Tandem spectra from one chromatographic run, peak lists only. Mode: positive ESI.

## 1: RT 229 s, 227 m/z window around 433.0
53.0390 9
55.0183 12
55.0546 55
59.0607 100
62.9293 28
64.9275 13
65.0389 9
67.0545 9
70.0653 8
79.0592 11
83.0568 10
83.0932 11
91.0596 16
95.0536 13
98.9877 16
100.1156 43
111.0443 10
113.0348 13
115.0545 8
127.0503 9
206.9829 35
208.9810 16
210.1492 59
215.0975 12
228.1598 26
337.2125 20
355.2231 11
395.2158 23

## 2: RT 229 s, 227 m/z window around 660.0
59.0607 90
62.9820 33
69.0337 26
70.0653 20
72.0809 27
81.0409 25
84.0512 26
84.0876 21
85.0354 31
91.0627 42
96.0489 22
97.0318 38
100.1157 72
111.0443 27
112.0508 47
114.0552 20
126.0552 19
127.0504 19
136.0620 100
138.0551 43
152.0568 62
164.9208 87
167.0559 21
174.0767 19
182.1544 20
204.0869 36
223.0640 21
237.0796 74

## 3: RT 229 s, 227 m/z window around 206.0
53.0390 17
55.0182 21
55.0546 35
59.0607 29
65.0388 14
67.0544 13
69.0337 17
71.0493 23
79.0592 13
81.0522 30
82.0727 19
83.0568 13
84.0512 14
85.0353 16
91.0595 14
95.0284 73
95.0536 20
95.0648 14
96.0489 16
98.9789 21
99.0475 20
100.1156 40
111.0442 18
112.0394 15
113.0235 13
113.0347 100
116.9862 13
127.0391 15

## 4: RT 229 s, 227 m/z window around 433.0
53.0390 9
55.0183 12
55.0546 56
57.0703 8
59.0607 100
62.9293 30
64.9275 13
65.0389 10
67.0545 9
79.0592 11
83.0568 10
83.0932 12
91.0596 17
95.0536 14
98.9877 17
100.1157 46
111.0443 10
113.0348 13
115.0545 8
127.0504 9
206.9829 35
208.9811 17
210.1492 60
215.0974 12
228.1599 27
337.2125 21
355.2230 11
395.2158 25

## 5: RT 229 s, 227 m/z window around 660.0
55.0183 18
55.0547 18
59.0607 98
62.9821 32
70.0654 21
72.0810 21
81.0411 20
84.0512 29
84.0877 20
85.0353 29
88.9844 18
91.0628 48
97.0318 38
99.0477 19
100.1156 69
111.0442 29
112.0507 46
126.0555 22
136.0620 100
138.0551 37
142.9392 19
152.0569 62
164.9208 62
180.8951 21
182.1543 24
204.0871 36
237.0798 58
371.1014 21

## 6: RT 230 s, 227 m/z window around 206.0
53.0390 16
55.0182 25
55.0546 40
59.0607 35
62.9293 15
65.0388 14
67.0545 14
69.0337 21
70.0653 13
71.0493 21
79.0592 15
81.0522 31
82.0727 19
83.0568 13
84.0512 18
85.0353 17
95.0284 76
95.0536 21
96.0489 20
98.9789 26
99.0476 23
100.1156 51
111.0443 20
112.0395 18
113.0347 100
115.0392 14
116.9862 16
127.0392 15

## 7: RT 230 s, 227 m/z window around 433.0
53.0390 9
55.0183 11
55.0546 55
59.0607 100
62.9293 27
64.9275 14
65.0389 10
67.0545 9
79.0592 11
82.0727 8
83.0568 11
83.0932 12
91.0597 17
95.0536 13
98.9877 17
100.1157 47
111.0443 11
113.0348 12
127.0504 9
206.9830 35
208.9810 17
210.1492 63
211.1528 9
215.0975 12
228.1599 29
337.2125 22
355.2233 12
395.2158 26

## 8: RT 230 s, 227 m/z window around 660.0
59.0607 100
62.9820 23
81.0410 24
83.0931 23
84.0512 33
84.0876 20
85.0353 32
91.0627 59
96.0489 22
97.0318 40
100.1157 82
111.0443 29
112.0508 46
112.8959 21
126.0552 20
127.0392 19
136.0621 96
138.0555 35
152.0569 61
164.9209 68
174.0766 22
180.8949 24
182.1545 26
204.0872 41
223.0639 20
225.0434 22
237.0794 65
371.1010 27

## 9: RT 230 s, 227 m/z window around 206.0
51.0234 16
53.0026 17
53.0390 22
55.0182 29
55.0546 47
59.0607 42
62.9293 17
65.0388 21
67.0544 20
69.0337 26
71.0493 23
79.0591 19
81.0522 35
82.0726 22
84.0512 21
85.0353 23
91.0595 18
95.0284 69
95.0536 29
95.0648 17
96.0488 19
98.9788 28
99.0475 20
100.1156 56
111.0442 24
113.0347 100
116.9861 17
127.0392 16

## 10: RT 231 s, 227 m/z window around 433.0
53.0390 11
55.0182 12
55.0546 57
57.0702 8
59.0607 100
62.9293 22
64.9275 11
65.0388 10
67.0545 10
79.0592 12
82.0727 8
83.0568 12
83.0932 12
91.0596 17
95.0536 13
98.9877 16
100.1156 48
111.0442 11
113.0347 11
206.9829 25
208.9810 13
210.1492 58
211.1527 8
215.0975 11
228.1598 28
337.2124 22
355.2230 11
395.2155 24

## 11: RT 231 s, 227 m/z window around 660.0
55.0183 21
59.0607 100
62.9820 28
69.0337 22
70.0653 24
72.0809 24
73.0469 23
81.0410 23
83.0932 19
84.0512 25
84.0876 23
85.0352 32
91.0627 45
96.0488 26
97.0319 35
100.1156 80
112.0508 46
126.0552 26
136.0620 89
138.0555 31
142.9388 20
152.0569 64
164.9208 66
174.0764 27
182.1545 22
204.0867 36
237.0798 62
371.1023 21

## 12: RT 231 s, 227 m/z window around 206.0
53.0390 22
55.0182 32
55.0546 48
58.0655 18
59.0607 38
65.0388 21
67.0544 17
69.0337 23
71.0493 21
79.0591 20
81.0522 43
82.0727 26
83.0568 21
84.0512 22
85.0353 25
91.0596 16
95.0284 74
95.0536 30
95.0648 21
96.0489 21
98.9788 32
99.0476 30
100.1156 60
111.0442 24
113.0347 100
115.0391 19
116.9861 20
127.0392 20

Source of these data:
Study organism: Air samples (PM2.5)
Mass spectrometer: Q Exactive HF-X
Study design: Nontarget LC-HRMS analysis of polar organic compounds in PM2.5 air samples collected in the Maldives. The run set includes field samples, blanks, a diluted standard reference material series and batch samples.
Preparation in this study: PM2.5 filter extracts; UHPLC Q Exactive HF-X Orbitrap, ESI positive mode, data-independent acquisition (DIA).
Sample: method: Q Exactive HF-X Orbitrap, ESI positive, DIA; setting: ambient air, Maldives; material: PM2.5 air sample
Data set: MCOH LC-Orbitrap HRMS ESI+ POC Dataset
